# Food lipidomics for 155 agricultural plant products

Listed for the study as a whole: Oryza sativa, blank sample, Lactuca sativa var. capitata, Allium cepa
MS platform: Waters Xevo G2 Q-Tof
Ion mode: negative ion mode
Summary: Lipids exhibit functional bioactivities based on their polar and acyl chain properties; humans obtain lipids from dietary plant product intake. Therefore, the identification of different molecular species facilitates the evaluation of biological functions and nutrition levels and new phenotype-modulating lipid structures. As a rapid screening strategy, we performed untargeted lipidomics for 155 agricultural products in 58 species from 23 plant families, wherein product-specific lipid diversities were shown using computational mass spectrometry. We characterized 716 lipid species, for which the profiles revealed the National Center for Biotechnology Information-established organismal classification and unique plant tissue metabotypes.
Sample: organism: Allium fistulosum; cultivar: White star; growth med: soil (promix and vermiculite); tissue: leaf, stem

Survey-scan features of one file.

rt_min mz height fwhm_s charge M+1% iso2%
1.98 324.7095 1.9e2 1 - - -
1.98 123.0557 2.4e2 4 - - -
1.99 144.8831 5.9e2 1 - - -
1.99 162.8414 2.9e2 4 - - -
2.00 158.9781 5.5e2 5 - - -
2.00 297.8676 2.9e2 4 - - -
2.00 223.8416 2.3e2 5 - - -
2.01 671.4745 3.2e2 4 - - -
2.01 714.4125 2.2e2 1 - - -
2.02 695.4674 4.3e2 4 - - -
2.02 199.8028 2.6e2 2 - - -
2.02 158.9740 6.2e2 3 - - -
2.04 718.4376 1.9e2 1 - - -
2.04 322.7141 4.5e2 2 - - -
2.04 194.0853 3.1e2 2 - - -
2.04 297.8721 2.6e2 2 - - -
2.04 671.4659 2.3e2 2 - - -
2.05 225.8016 5.1e2 2 - - -
2.05 322.7187 4.9e2 3 - - -
2.05 199.8094 3.9e2 3 - - -
2.05 691.4327 3.1e2 2 - - -
2.05 655.2003 5.6e2 3 - - -
2.07 714.4097 4.7e2 3 - - -
2.07 263.8935 2.7e2 4 - - -
2.08 255.8234 8.2e2 3 - - -
2.08 199.8042 2.3e2 3 - - -
2.08 137.0116 3.8e2 3 - - -
2.08 199.8099 2.1e2 2 - - -
2.09 324.7134 2.1e2 6 - - -
2.09 162.8383 2.0e2 3 - - -
2.10 197.8110 8.4e2 3 - - -
2.10 768.4388 2.9e2 2 - - -
2.11 257.8212 5.8e2 3 - - -
2.11 713.4162 3.7e2 2 - - -
2.11 144.8816 3.5e2 4 - - -
2.11 263.8892 2.8e2 7 - - -
2.12 257.8171 4.4e2 4 - - -
2.12 320.7143 3.6e2 3 - - -
2.12 160.8439 2.2e2 2 - - -
2.13 134.8950 2.4e2 2 - - -
2.13 169.8784 2.3e2 4 - - -
2.14 669.4476 4.7e2 6 - - -
2.14 870.4802 3.6e2 3 - - -
2.14 869.4580 3.4e2 4 - - -
2.14 656.3977 2.0e2 6 - - -
2.14 174.9585 1.9e2 3 - - -
2.15 322.7207 3.7e2 4 - - -
2.15 120.0603 2.4e2 3 - - -
2.15 142.8849 2.4e2 4 - - -
2.16 600.3427 7.2e2 5 1 38 37
2.16 299.8647 2.5e2 3 - - -
2.16 724.3479 2.4e2 6 - - -
2.16 495.3045 2.0e2 4 - - -
2.16 627.3652 4.1e2 5 - - -
2.17 693.4543 2.7e2 5 - - -
2.17 678.3557 2.6e2 5 - - -
2.18 678.3741 2.3e2 5 - - -
2.20 174.9557 2.5e2 5 - - -
2.21 144.8809 2.6e2 5 - - -
2.21 650.4117 4.8e2 3 - - -
2.22 182.8404 2.6e2 1 - - -
2.22 169.8772 2.5e2 1 - - -
2.22 320.7191 2.4e2 4 - - -
2.22 162.8416 3.0e2 7 - - -
2.22 693.4488 2.8e2 2 - - -
2.23 125.8716 2.2e2 1 - - -
2.23 627.3656 2.6e2 2 - - -
2.23 305.9396 2.2e2 2 - - -
2.24 867.5130 6.2e2 1 - - -
2.24 695.4632 2.7e2 4 - - -
2.24 116.9276 2.4e2 2 - - -
2.24 109.0409 8.2e2 3 - - -
2.25 322.7158 3.3e2 7 - - -
2.25 299.8662 2.9e2 3 - - -
2.25 137.0101 2.2e2 3 - - -
2.25 101.9327 3.3e2 2 - - -
2.25 669.4516 4.1e2 3 - - -
2.26 261.8968 4.1e2 2 - - -
2.26 199.8046 3.1e2 8 - - -
2.26 297.8677 2.0e2 2 - - -
2.26 660.4253 8.3e2 3 - - -
2.26 320.7121 5.2e2 3 - - -
2.26 257.8251 4.2e2 2 - - -
2.26 303.9389 2.2e2 3 - - -
2.27 160.8444 5.0e2 2 - - -
2.27 741.4428 3.5e2 2 - - -
2.27 261.8919 4.9e2 3 - - -
2.27 671.4721 4.4e2 3 - - -
2.27 670.4385 2.3e2 2 - - -
2.29 324.7124 2.7e2 5 - - -
2.29 661.4322 2.7e2 4 - - -
2.29 299.8631 2.4e2 1 - - -
2.29 195.8120 8.3e2 7 - - -
2.29 142.8842 1.9e2 4 - - -
2.30 695.4752 3.8e2 3 - - -
2.30 255.8259 2.7e2 2 - - -
2.30 401.9282 2.3e2 2 - - -
2.30 669.4378 4.3e2 3 - - -
2.30 257.8211 4.2e2 2 - - -
2.31 144.8819 3.0e2 1 - - -
